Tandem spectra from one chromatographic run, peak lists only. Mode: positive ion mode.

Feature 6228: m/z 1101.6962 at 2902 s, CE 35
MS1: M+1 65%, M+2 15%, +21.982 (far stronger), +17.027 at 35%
(339.1906 7) (485.2806 13) (486.2438 10) (607.3256 8) (647.2924 20) (648.3802 7) (665.2372 100) (666.2316 24) (859.3202 5) (892.3234 13) (1043.3833 33) (1044.5760 6) (1083.5306 23) (1084.6444 12)

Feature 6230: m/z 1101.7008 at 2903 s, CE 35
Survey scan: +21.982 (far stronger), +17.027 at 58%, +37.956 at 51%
(339.1954 5) (485.3463 11) (486.2675 9) (607.3336 9) (632.2657 5) (647.2963 22) (648.3345 5) (665.2817 100) (666.2690 20) (892.3511 14) (1043.3925 35) (1082.9249 7) (1083.6321 22) (1084.5818 11)

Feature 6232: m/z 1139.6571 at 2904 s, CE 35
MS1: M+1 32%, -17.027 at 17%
(1010.6742 3) (1011.6605 3) (1053.5438 3) (1054.4323 2) (1079.5554 10) (1080.9852 17) (1081.6918 100) (1082.6041 65) (1083.6057 2) (1111.5909 3) (1119.7975 4) (1121.0061 6) (1121.6626 38) (1122.6331 23)

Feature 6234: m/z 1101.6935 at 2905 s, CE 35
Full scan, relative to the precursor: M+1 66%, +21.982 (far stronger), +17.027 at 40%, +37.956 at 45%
(485.2634 14) (486.3323 9) (514.3156 6) (607.4623 12) (632.2896 6) (647.3130 27) (648.2963 7) (665.2632 100) (666.2267 26) (891.6760 7) (892.4165 13) (1043.4108 40) (1083.4921 30) (1084.6071 18)

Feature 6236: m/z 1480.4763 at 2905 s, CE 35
(1081.3601 58) (1100.1857 58) (1100.8621 64) (1102.0406 100) (1149.2799 57) (1402.3743 53) (1430.0964 76) (1431.8125 67) (1432.6780 93) (1433.5977 90) (1441.8920 56) (1442.5656 72) (1445.5439 55) (1461.8960 54)

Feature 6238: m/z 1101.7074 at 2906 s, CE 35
(485.2858 14) (486.2534 9) (607.3676 11) (632.2051 5) (647.2531 21) (648.3766 6) (665.2745 100) (666.3151 22) (891.4156 5) (892.3369 16) (1043.4084 40) (1044.4456 8) (1083.5637 24) (1084.6681 13)

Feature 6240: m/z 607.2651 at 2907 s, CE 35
(363.2441 9) (395.1797 100) (396.2114 22) (547.3392 3) (575.2487 2)

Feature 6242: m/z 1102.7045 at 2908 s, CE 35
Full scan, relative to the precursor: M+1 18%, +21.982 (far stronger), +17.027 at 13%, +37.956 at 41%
(339.0926 6) (485.2932 14) (486.2527 8) (607.3026 8) (647.3052 20) (648.3239 9) (665.2587 100) (666.2683 41) (892.3381 14) (893.4115 7) (1043.4115 32) (1044.4612 23) (1083.5999 18) (1084.5040 17)

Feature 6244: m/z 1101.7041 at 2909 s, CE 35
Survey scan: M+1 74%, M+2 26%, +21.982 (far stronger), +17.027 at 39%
(485.3561 12) (486.2574 11) (504.2364 7) (607.2212 8) (647.2455 23) (648.3604 9) (665.3218 100) (666.3755 27) (745.2379 7) (891.5790 10) (892.4286 10) (1043.3727 39) (1083.5940 27) (1084.5931 8)

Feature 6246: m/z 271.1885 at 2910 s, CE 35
(168.1423 22) (169.0378 6) (176.1935 10) (203.9886 66) (204.7673 8) (206.0926 8) (213.2329 7) (229.1239 25) (230.9378 27) (241.9960 100) (243.0444 24) (243.7775 16) (251.9828 8) (254.2985 12)

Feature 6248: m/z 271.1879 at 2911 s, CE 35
(138.1576 4) (146.0450 7) (168.0126 7) (169.2064 8) (202.9574 4) (204.0591 43) (205.0101 6) (206.1583 24) (224.9707 7) (241.9690 100) (244.0142 6) (250.7151 16) (251.8319 15) (253.1913 7)

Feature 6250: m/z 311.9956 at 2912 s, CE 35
(204.0275 34) (209.1270 12) (244.0438 23) (245.0619 13) (246.0652 100) (247.0556 42) (248.0226 28) (267.9151 24) (268.9717 15) (269.9304 49) (281.9996 64) (283.0854 33) (284.0288 83) (285.0595 11)

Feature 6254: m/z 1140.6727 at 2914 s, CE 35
(1010.6459 4) (1011.5925 2) (1053.7714 2) (1081.5439 100) (1082.6261 62) (1083.6025 24) (1084.6942 3) (1093.2904 2) (1111.5605 3) (1112.7107 2) (1121.0731 9) (1121.7086 32) (1122.6691 25) (1123.6343 10)

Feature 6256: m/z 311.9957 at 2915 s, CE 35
(177.1563 11) (204.0067 32) (244.0807 21) (245.1386 13) (246.1062 94) (247.1151 48) (248.0769 41) (267.9590 22) (268.9602 24) (269.9346 60) (281.9735 52) (282.9815 35) (283.9711 100) (285.1053 14)

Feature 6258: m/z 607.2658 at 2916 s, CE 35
(363.1877 9) (395.1907 100) (396.1854 22) (547.2924 5)

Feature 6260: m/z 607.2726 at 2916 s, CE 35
(363.1635 8) (364.1908 3) (395.2173 100) (396.2136 25) (547.2405 4) (575.2253 3)

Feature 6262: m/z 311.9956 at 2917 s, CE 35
(177.1229 12) (203.9157 38) (244.0323 22) (245.1410 22) (246.0252 100) (247.0080 46) (248.0132 34) (267.9326 24) (269.1383 23) (269.9363 48) (282.0180 63) (283.0510 37) (284.0287 94) (285.0112 13)

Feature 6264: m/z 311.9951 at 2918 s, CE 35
(204.0900 31) (244.0280 12) (244.9639 11) (246.0612 97) (247.0594 37) (248.0483 33) (249.1357 10) (267.9789 15) (269.0093 23) (269.9150 62) (282.0079 32) (283.0067 38) (283.9451 100) (285.0677 12)

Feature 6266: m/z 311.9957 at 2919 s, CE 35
(204.1262 24) (210.1879 12) (244.0827 14) (245.0752 14) (246.0397 82) (247.0236 43) (248.0226 34) (267.9013 14) (268.9683 20) (269.9677 57) (282.0099 48) (283.0750 37) (284.0305 100) (285.0957 12)

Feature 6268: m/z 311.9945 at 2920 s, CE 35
(177.0245 13) (204.1051 37) (244.1350 23) (245.1391 18) (246.0975 100) (247.0797 46) (248.0331 37) (249.0379 12) (267.8768 22) (268.9271 20) (269.9144 56) (281.9700 64) (282.9998 35) (283.9958 86)

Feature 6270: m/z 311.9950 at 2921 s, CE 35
(177.0261 11) (202.0293 13) (204.0598 36) (244.0972 27) (245.0793 12) (246.0978 100) (247.1148 36) (248.0952 28) (267.9215 25) (269.0078 19) (269.9589 50) (281.9648 71) (283.0875 34) (284.0225 75)

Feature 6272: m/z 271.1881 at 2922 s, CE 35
(169.1502 15) (201.1653 5) (203.9419 57) (205.1836 11) (206.0966 21) (213.0696 10) (227.1042 7) (228.9937 26) (229.9949 32) (237.1989 7) (241.9409 100) (243.0278 5) (243.9727 18) (248.1946 9)

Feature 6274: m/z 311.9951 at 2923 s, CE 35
(204.0556 29) (206.1086 11) (244.0363 13) (245.0161 12) (246.0742 87) (247.0739 46) (248.0627 40) (249.1216 11) (267.9212 14) (268.9392 17) (269.9085 67) (281.9524 40) (282.9869 39) (283.9816 100)

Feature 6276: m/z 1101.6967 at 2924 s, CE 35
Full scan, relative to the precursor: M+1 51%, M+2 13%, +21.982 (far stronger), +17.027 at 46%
(339.2502 7) (485.2626 15) (486.2003 9) (607.2549 10) (632.3907 5) (647.2964 26) (648.2985 7) (665.2645 100) (666.2883 20) (892.4219 11) (1043.4065 28) (1044.4521 8) (1083.5302 29) (1084.6564 9)

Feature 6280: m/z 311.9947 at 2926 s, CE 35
(177.1385 12) (204.0268 37) (209.1714 11) (244.0357 29) (245.2125 19) (246.0856 100) (247.1241 50) (248.0411 31) (267.9193 23) (269.0121 21) (269.9239 45) (281.9785 79) (282.9297 29) (284.0688 76)

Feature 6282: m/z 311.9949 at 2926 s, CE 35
(177.0346 13) (203.9977 36) (244.0076 23) (245.0571 18) (245.9938 100) (247.0410 40) (248.0021 30) (267.9426 24) (269.0071 20) (269.9563 54) (282.0079 75) (283.0284 33) (284.0061 84) (285.0849 13)

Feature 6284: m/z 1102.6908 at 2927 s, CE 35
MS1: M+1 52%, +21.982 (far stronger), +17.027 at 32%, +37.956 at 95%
(485.2733 10) (486.2270 12) (607.2015 10) (647.2803 21) (648.3407 6) (665.2596 100) (666.2998 38) (834.1241 6) (892.4224 13) (893.3175 6) (1043.4791 34) (1044.4193 20) (1083.6560 13) (1084.5865 15)

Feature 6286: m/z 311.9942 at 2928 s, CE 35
(177.0323 11) (203.9176 35) (243.9168 16) (245.1446 17) (246.0324 84) (247.0293 45) (248.0154 30) (268.0334 14) (268.9599 16) (269.9099 71) (281.9750 36) (282.9799 34) (283.9765 100) (285.1135 12)

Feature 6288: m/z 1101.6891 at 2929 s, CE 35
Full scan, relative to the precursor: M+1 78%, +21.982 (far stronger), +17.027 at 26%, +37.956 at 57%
(339.2402 6) (485.2658 11) (486.1674 13) (607.2688 13) (647.2373 21) (648.3737 6) (665.2624 100) (666.2646 26) (891.3586 8) (892.4215 14) (1043.3871 30) (1044.3096 8) (1083.6090 23) (1084.6072 14)

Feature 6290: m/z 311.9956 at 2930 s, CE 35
(177.0771 13) (204.0081 31) (211.1857 12) (243.9665 14) (246.0512 89) (247.0513 48) (248.0263 33) (267.9105 12) (268.9269 20) (269.9806 65) (281.9818 41) (283.0562 42) (284.0042 100) (285.1034 12)

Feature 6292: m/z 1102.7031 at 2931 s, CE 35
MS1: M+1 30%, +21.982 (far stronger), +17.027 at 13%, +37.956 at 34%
(339.3801 6) (485.3073 10) (486.2617 8) (607.2898 9) (647.2673 19) (648.3295 7) (665.2958 100) (666.2924 32) (892.4138 12) (893.3561 6) (1043.4202 32) (1044.5704 25) (1083.5006 30) (1084.6248 16)

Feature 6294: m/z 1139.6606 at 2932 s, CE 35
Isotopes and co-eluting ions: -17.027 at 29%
(879.3823 2) (1010.5725 3) (1053.5924 3) (1054.6002 2) (1079.6809 8) (1080.6848 8) (1081.6484 100) (1082.6545 63) (1083.7509 2) (1091.4661 2) (1112.4543 2) (1121.0680 10) (1121.7300 36) (1122.6387 26)

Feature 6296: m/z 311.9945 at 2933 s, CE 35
(204.0323 30) (211.1168 11) (244.0101 18) (245.0485 14) (246.0491 89) (247.0991 43) (248.0644 32) (267.9108 18) (268.9915 20) (269.9238 55) (281.9626 55) (282.9692 41) (283.9814 100) (284.9668 11)

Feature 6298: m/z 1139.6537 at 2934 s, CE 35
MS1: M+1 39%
(914.4034 2) (1010.5409 5) (1011.5284 2) (1053.5137 3) (1079.7776 8) (1081.5930 100) (1082.6051 57) (1083.6102 5) (1111.6453 3) (1119.4973 3) (1120.7577 4) (1121.7074 37) (1122.5815 22)

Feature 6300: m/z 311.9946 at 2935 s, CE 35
(204.0291 36) (206.0501 12) (243.9441 22) (245.0153 15) (246.0448 100) (247.0699 49) (248.0473 32) (267.9753 21) (269.0067 26) (269.9338 57) (281.9875 52) (283.0770 36) (283.9900 100) (285.1021 12)

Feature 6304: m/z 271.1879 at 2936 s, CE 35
(135.1578 6) (168.1495 5) (168.9998 5) (203.0803 6) (204.0841 45) (206.0496 29) (229.1430 16) (229.9508 9) (231.2557 11) (241.9836 100) (243.9680 24) (248.2490 13) (253.1894 34) (257.8789 8)

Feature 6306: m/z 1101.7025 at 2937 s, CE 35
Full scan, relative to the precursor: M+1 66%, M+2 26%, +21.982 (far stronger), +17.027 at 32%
(485.2950 13) (486.2957 13) (607.2010 10) (632.2087 6) (647.2033 18) (648.4116 6) (665.3142 100) (666.3500 28) (834.2985 6) (892.4463 13) (988.5717 6) (1043.4169 38) (1044.4442 8) (1083.7478 28)

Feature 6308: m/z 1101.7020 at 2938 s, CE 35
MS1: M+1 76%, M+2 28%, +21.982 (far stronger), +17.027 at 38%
(485.1782 14) (486.2357 14) (607.2568 9) (647.2413 21) (648.2354 6) (665.2455 100) (666.2557 18) (834.4388 5) (891.5201 5) (892.3462 12) (1043.3979 33) (1082.9821 7) (1083.6675 22) (1084.7855 10)

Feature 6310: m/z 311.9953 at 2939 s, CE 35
(177.1496 12) (204.0018 34) (209.2188 11) (244.1382 25) (245.0961 13) (246.0640 100) (247.0438 46) (248.0055 35) (267.9561 24) (268.9534 18) (269.9626 57) (282.0373 70) (283.0822 34) (284.0240 85)

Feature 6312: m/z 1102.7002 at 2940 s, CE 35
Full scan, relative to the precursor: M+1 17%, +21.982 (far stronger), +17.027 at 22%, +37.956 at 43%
(339.2610 6) (485.2321 13) (486.1585 10) (607.2502 11) (647.2365 15) (648.2048 13) (665.2229 100) (666.3617 40) (892.2842 12) (893.2981 8) (1043.4464 29) (1044.4557 23) (1083.5764 30) (1084.5963 17)

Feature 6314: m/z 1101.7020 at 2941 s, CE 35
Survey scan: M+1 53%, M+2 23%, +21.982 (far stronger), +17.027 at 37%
(339.0623 7) (485.1958 13) (486.3044 9) (607.2946 15) (647.2617 16) (665.2377 100) (666.2712 23) (859.3875 7) (891.4006 8) (892.4548 13) (1043.2744 31) (1044.3062 7) (1083.5918 25) (1084.5914 12)

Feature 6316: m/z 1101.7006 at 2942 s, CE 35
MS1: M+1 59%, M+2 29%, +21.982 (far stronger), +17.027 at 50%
(485.2048 15) (486.1407 12) (607.2796 9) (647.1951 22) (648.3447 8) (665.2432 100) (666.3347 25) (859.5154 7) (892.3517 13) (970.5533 6) (1043.4020 43) (1044.4851 6) (1083.5289 34) (1084.6379 10)

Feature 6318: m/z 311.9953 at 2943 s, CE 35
(177.0992 10) (204.0544 32) (209.0596 11) (244.0614 19) (245.0818 14) (246.0757 100) (247.0556 45) (248.0113 37) (267.9596 25) (269.1167 20) (269.9945 46) (281.9843 57) (283.0391 36) (284.0291 85)

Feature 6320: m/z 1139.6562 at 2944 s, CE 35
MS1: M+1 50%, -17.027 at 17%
(1010.4899 4) (1011.5621 2) (1053.5896 3) (1079.6793 6) (1081.5547 100) (1082.6233 54) (1083.6294 3) (1111.6481 3) (1119.1342 3) (1119.8990 3) (1120.7860 3) (1121.6444 39) (1122.6323 22)

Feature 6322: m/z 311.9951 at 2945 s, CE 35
(177.1063 12) (204.0181 32) (211.1135 11) (244.0483 22) (245.0378 17) (246.0318 91) (247.0119 43) (247.9768 31) (267.9607 21) (269.0926 22) (270.0020 54) (282.0347 51) (283.0428 35) (284.0225 100)

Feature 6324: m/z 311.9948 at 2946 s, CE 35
(177.1056 12) (204.0206 24) (244.0200 10) (245.2037 19) (246.1142 68) (247.1132 39) (248.0898 41) (268.0182 10) (268.9557 17) (269.9319 58) (282.0340 22) (283.1185 41) (283.9981 100) (285.0859 11)

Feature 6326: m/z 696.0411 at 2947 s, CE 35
(319.2182 16) (383.2557 14) (439.3091 15) (460.8912 14) (554.4429 17) (609.2896 54) (610.3126 23) (648.3566 27) (649.3672 100) (650.3420 34) (658.1021 14) (662.1647 60) (663.2162 23) (677.3720 34)

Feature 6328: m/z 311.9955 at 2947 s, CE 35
(177.0848 11) (203.9475 35) (244.0135 22) (245.0139 17) (246.0350 100) (247.0662 44) (248.0363 37) (268.0057 21) (269.0000 19) (269.9055 64) (282.0353 55) (283.0651 38) (283.9988 100) (285.0333 12)

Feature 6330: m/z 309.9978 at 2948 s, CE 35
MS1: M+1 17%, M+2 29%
(204.0900 24) (205.1539 10) (206.1124 10) (245.0674 13) (246.0692 82) (247.0380 38) (248.0582 35) (268.2992 9) (268.9829 16) (269.9460 68) (282.0096 11) (282.9779 42) (283.9937 100) (285.1385 12)

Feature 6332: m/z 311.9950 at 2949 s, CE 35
(176.9413 12) (203.9206 32) (206.0371 11) (244.1175 17) (245.0294 14) (246.0295 100) (247.0526 42) (248.0034 37) (267.9577 19) (268.9542 19) (269.8991 58) (281.9802 47) (283.0540 42) (284.0244 99)

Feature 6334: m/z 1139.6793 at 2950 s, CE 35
(1010.4927 4) (1011.4723 2) (1053.5089 3) (1079.6467 9) (1080.9490 13) (1081.6022 100) (1082.6017 61) (1083.6385 6) (1111.7518 3) (1119.6249 3) (1121.0309 8) (1121.6395 36) (1122.6149 28)

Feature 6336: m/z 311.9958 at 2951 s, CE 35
(177.1115 12) (201.9893 12) (203.9640 42) (244.0592 27) (245.1271 15) (246.0866 100) (247.1136 40) (248.0877 31) (267.9087 29) (269.0262 19) (269.9389 49) (281.9540 81) (283.1052 34) (284.0098 74)

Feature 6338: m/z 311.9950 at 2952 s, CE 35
(177.0636 12) (204.0467 38) (210.0481 11) (244.0570 23) (245.2497 19) (246.1013 100) (247.1048 47) (248.0809 32) (267.8932 23) (268.9956 21) (269.9226 52) (281.9408 77) (283.0023 35) (284.0093 93)

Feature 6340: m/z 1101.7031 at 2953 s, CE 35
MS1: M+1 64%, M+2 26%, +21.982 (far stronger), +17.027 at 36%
(485.2387 14) (486.2429 10) (504.1939 4) (607.3406 8) (632.3876 4) (647.3154 20) (648.3309 5) (665.2363 100) (666.2588 21) (892.3210 14) (1043.3373 34) (1044.4193 8) (1083.5126 29) (1084.6683 12)

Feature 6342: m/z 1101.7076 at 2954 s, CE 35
(339.2649 5) (485.2567 16) (486.2244 10) (607.2172 11) (647.2729 25) (648.3573 8) (665.2809 100) (666.3273 28) (834.4073 5) (892.3771 13) (1043.4434 32) (1044.4260 6) (1083.5197 30) (1084.5868 14)

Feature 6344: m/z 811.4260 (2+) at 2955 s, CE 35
(666.1065 22) (680.0543 68) (680.9385 21) (722.6389 18) (727.5956 7) (736.2704 79) (737.0256 100) (788.0931 27) (793.0912 8) (801.7573 17) (1065.4293 10) (1164.5015 22) (1165.4977 15) (1221.5511 10)

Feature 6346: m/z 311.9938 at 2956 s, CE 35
(177.1247 11) (204.1315 31) (211.0854 14) (244.2204 19) (245.1657 12) (246.0393 86) (247.0537 43) (248.0153 38) (267.9889 17) (269.1016 25) (270.0066 63) (282.0039 52) (283.0637 35) (284.0566 100)

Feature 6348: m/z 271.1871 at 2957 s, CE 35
(167.9390 21) (198.8821 10) (203.0628 5) (204.0559 28) (206.1156 27) (207.0914 4) (225.1934 6) (226.2294 4) (229.0970 9) (229.9162 13) (241.9346 100) (244.0073 7) (249.9119 6) (254.0381 5)

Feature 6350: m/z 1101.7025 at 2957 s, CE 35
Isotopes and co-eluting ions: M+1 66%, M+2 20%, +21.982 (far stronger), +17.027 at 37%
(485.2618 15) (486.2206 10) (607.2460 8) (632.3394 5) (647.2721 23) (648.3072 6) (665.2651 100) (666.3119 21) (859.4366 5) (891.5144 7) (892.3761 14) (1043.4188 31) (1083.5895 33) (1084.7684 10)

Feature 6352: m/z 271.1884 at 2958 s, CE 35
(153.0049 9) (164.0797 12) (176.1348 8) (204.1105 40) (206.0849 20) (228.1727 13) (229.8318 8) (236.8615 7) (242.0160 100) (243.0395 7) (247.1075 8) (250.8490 6) (253.2142 27) (254.0538 6)

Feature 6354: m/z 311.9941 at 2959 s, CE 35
(177.1333 13) (203.8985 41) (206.0847 13) (244.0083 22) (245.0632 18) (246.0451 100) (247.0872 48) (248.1021 41) (267.9070 19) (268.9805 21) (269.9614 67) (282.0268 71) (283.0903 39) (284.0133 97)

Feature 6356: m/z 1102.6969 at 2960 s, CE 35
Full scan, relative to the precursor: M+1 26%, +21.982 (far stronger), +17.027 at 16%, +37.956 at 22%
(485.3112 12) (486.2344 9) (607.2233 9) (647.2781 17) (648.3455 8) (665.2891 100) (666.2571 38) (891.7295 7) (892.4087 9) (893.3666 6) (1043.3274 36) (1044.4081 20) (1083.6351 20) (1084.5900 13)

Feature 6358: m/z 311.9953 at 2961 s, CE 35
(177.1566 12) (204.0133 35) (243.9914 24) (245.1632 17) (246.0536 100) (247.0655 44) (248.0666 29) (267.8998 22) (268.9365 19) (269.8953 54) (281.9610 68) (282.9924 37) (283.9778 85) (285.1010 11)

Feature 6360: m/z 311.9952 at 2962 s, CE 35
(177.0924 12) (204.0247 36) (210.2245 9) (244.0477 27) (244.9884 12) (246.0607 100) (247.0833 38) (248.0228 27) (267.9084 26) (268.9450 13) (269.9117 44) (281.9646 77) (282.9658 26) (283.9750 78)

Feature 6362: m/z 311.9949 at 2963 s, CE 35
(204.1575 25) (210.1921 11) (211.2245 9) (245.0841 12) (246.1059 74) (247.0851 37) (248.0308 33) (267.9179 12) (268.9553 20) (270.0307 55) (282.0341 23) (283.0759 36) (284.0109 100) (285.1273 14)

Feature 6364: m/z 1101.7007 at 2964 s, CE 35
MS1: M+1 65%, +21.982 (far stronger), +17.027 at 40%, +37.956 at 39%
(485.3337 13) (486.2729 9) (607.3197 9) (647.2847 23) (648.3503 6) (665.2749 100) (666.3209 25) (891.4336 5) (892.3116 14) (1043.4321 39) (1044.4745 12) (1081.8573 5) (1083.5757 29) (1084.6798 12)

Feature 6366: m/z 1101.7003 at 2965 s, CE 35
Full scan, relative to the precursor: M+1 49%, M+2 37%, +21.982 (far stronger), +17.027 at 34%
(339.2795 6) (485.3665 15) (486.2224 10) (504.2381 6) (607.3102 12) (647.2991 26) (665.2291 100) (666.3117 23) (892.3611 14) (1043.4625 37) (1044.4543 8) (1082.9591 7) (1083.5959 25) (1084.5325 12)

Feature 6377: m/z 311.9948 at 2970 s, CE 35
(177.0258 15) (204.0067 36) (209.1241 11) (244.0369 30) (245.1282 17) (246.0289 100) (247.0170 47) (248.0232 35) (267.9599 26) (268.9513 16) (269.9578 51) (282.0455 78) (283.0889 36) (284.0121 84)

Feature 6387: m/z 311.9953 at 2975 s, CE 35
(204.0618 28) (206.0618 13) (244.0415 12) (245.0009 12) (246.0446 87) (247.0344 45) (248.0578 33) (267.9828 15) (268.9960 19) (269.9473 55) (281.9972 39) (283.0566 41) (284.1234 100) (285.0965 15)

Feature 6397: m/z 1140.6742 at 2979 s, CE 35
(1010.5851 5) (1053.5741 2) (1054.7289 3) (1080.8495 11) (1081.6282 100) (1082.6083 70) (1083.5618 26) (1093.1445 2) (1111.6810 3) (1121.6000 43) (1122.6583 25) (1123.7260 12)

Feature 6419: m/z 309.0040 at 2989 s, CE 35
(175.1138 13) (177.1100 7) (202.0836 37) (203.9819 15) (208.1665 9) (209.1363 15) (244.0164 100) (245.0562 31) (246.0596 44) (265.9708 54) (267.8658 47) (280.0051 82) (280.9996 7) (281.9742 75)

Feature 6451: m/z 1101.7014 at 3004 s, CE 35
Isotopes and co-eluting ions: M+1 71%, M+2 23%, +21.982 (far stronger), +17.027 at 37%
(485.3337 15) (486.3448 7) (607.2608 9) (632.2019 5) (647.2815 20) (648.2656 6) (665.2812 100) (666.3254 20) (745.2895 4) (892.3823 11) (1043.4305 32) (1044.5618 6) (1083.6086 27) (1084.6555 13)

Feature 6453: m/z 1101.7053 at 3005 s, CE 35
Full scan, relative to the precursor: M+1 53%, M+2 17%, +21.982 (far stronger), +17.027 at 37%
(485.2706 12) (486.2891 8) (607.3743 9) (647.2641 18) (648.3325 4) (665.2921 100) (666.4341 25) (859.3284 4) (892.4325 17) (1043.4651 39) (1044.4821 6) (1083.0018 5) (1083.6425 21) (1084.6067 12)

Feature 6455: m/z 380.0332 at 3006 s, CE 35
(310.0274 73) (311.0861 52) (311.9581 100) (313.0003 13)

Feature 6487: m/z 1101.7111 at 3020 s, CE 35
(339.1380 5) (485.2556 11) (486.1985 9) (607.3025 8) (632.3490 4) (647.2583 21) (648.3922 7) (665.2795 100) (666.2900 20) (892.3971 12) (1043.4319 34) (1044.5485 8) (1083.6239 26) (1084.7561 6)

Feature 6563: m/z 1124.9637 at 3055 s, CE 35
(994.5333 8) (995.5370 4) (1037.6672 2) (1038.7069 3) (1065.6371 100) (1066.6332 60) (1067.5911 20) (1068.7555 5) (1095.6959 3) (1096.5692 3) (1105.6404 22) (1106.6423 16) (1107.6740 6)

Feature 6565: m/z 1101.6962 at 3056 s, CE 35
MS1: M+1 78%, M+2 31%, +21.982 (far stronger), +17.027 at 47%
(485.2278 17) (486.2150 8) (607.3938 6) (632.3067 7) (647.2648 16) (648.3956 8) (665.2473 100) (666.3041 23) (745.3387 7) (892.3137 15) (1043.4489 34) (1044.5188 10) (1083.5894 24) (1084.6530 11)

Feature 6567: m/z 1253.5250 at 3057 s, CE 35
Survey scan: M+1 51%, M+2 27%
(448.2611 3) (609.2227 100) (873.8635 3) (875.8900 3)

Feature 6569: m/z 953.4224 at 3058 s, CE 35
(697.3310 48) (905.2728 36) (905.9750 22) (906.9430 42) (914.6969 35) (915.3795 46) (916.5264 64) (917.4368 73) (921.2742 30) (924.4668 46) (933.1819 61) (933.9651 95) (934.9165 100) (935.9753 47)

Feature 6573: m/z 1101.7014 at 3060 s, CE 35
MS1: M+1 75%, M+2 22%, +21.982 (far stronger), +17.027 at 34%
(485.2426 10) (486.1296 12) (607.2334 11) (647.2755 19) (648.4010 7) (665.2525 100) (666.3643 31) (834.3929 6) (891.6628 9) (892.3849 10) (1043.3795 35) (1044.5026 7) (1083.6012 24) (1084.6581 11)

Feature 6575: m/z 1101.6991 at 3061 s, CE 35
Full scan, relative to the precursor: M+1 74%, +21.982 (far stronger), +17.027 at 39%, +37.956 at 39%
(485.3225 12) (486.2783 12) (607.2986 10) (647.2140 17) (648.2502 11) (665.2922 100) (666.3015 50) (859.4010 6) (892.3751 14) (893.4625 6) (1043.4166 35) (1044.4381 24) (1083.6685 25) (1084.6013 14)

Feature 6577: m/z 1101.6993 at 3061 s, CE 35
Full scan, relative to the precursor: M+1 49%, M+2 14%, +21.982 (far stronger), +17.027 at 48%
(485.3083 13) (486.3583 7) (504.2973 4) (607.2618 11) (647.2836 23) (648.3312 6) (665.2968 100) (666.3262 19) (859.4431 5) (892.3450 13) (1043.4142 33) (1044.5393 5) (1083.5408 25) (1084.6665 12)

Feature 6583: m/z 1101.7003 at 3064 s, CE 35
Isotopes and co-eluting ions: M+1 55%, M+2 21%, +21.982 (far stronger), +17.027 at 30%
(339.1143 6) (485.2463 16) (486.3177 9) (607.2247 10) (647.2656 19) (648.3856 5) (665.2325 100) (666.3237 20) (745.3314 5) (892.3153 12) (1043.3671 37) (1044.4812 7) (1083.5302 23) (1084.5867 11)

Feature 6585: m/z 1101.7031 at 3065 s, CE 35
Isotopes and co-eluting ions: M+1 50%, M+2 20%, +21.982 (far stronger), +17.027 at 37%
(339.2615 5) (485.2035 13) (486.2137 9) (607.2134 9) (647.2489 20) (665.3125 100) (666.3053 19) (859.3635 5) (891.3448 5) (892.3351 16) (1043.3860 34) (1044.5309 7) (1083.4789 21) (1084.6348 11)

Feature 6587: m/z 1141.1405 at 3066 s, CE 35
(810.4962 6) (1010.5132 5) (1011.6648 3) (1080.6852 10) (1081.6525 100) (1082.6298 67) (1083.6168 27) (1084.6608 9) (1111.5565 4) (1120.8900 5) (1121.6422 38) (1122.5905 28) (1123.5779 13) (1124.6249 4)

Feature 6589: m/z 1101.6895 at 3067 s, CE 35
(485.3142 13) (486.3335 10) (607.1964 9) (632.2214 5) (647.2964 19) (665.2776 100) (666.2570 21) (834.4822 6) (859.5607 6) (892.4136 15) (1043.5146 37) (1083.0220 6) (1083.6627 22) (1084.5841 11)

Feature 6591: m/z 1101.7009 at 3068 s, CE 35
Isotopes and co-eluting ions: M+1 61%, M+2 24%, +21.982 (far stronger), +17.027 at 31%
(339.2693 6) (485.2072 10) (486.2488 10) (607.2428 8) (647.2504 24) (648.3591 8) (665.2811 100) (666.2963 23) (891.3785 6) (892.3733 13) (1043.4557 39) (1044.4143 7) (1083.5364 28) (1084.6451 13)

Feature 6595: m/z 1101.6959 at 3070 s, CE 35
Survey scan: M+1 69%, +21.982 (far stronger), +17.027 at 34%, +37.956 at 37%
(485.2620 12) (486.2191 11) (504.2693 5) (607.3022 9) (647.2685 24) (648.2869 7) (665.2485 100) (666.2482 27) (891.6135 7) (892.4447 12) (988.5345 5) (1043.3911 42) (1083.6194 23) (1084.6532 8)

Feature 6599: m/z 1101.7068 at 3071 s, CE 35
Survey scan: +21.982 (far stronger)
(339.1176 6) (485.2792 12) (486.2731 12) (607.2950 8) (647.3171 23) (665.2335 100) (666.3526 22) (745.3247 6) (891.2805 7) (892.3424 15) (1043.3435 32) (1044.3453 6) (1083.5413 20) (1084.6451 9)

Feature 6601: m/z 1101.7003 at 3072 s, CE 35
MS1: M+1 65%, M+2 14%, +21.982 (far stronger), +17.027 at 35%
(485.2667 14) (486.2792 9) (607.2732 7) (647.2531 23) (648.2491 7) (665.2561 100) (666.2881 24) (834.1925 6) (891.4780 6) (892.3438 11) (1043.3859 35) (1044.4706 6) (1083.5359 30) (1084.5370 9)

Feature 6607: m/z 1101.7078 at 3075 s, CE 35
(485.2101 11) (486.3068 11) (504.2863 4) (607.2726 12) (632.3468 5) (647.2634 24) (648.3784 7) (665.2263 100) (666.3113 21) (892.4314 11) (1043.4125 29) (1044.4478 9) (1083.5485 21) (1084.6942 12)

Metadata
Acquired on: LTQ-FT (Thermo Fisher Scientific)
Sample: blank or medium control
Dataset: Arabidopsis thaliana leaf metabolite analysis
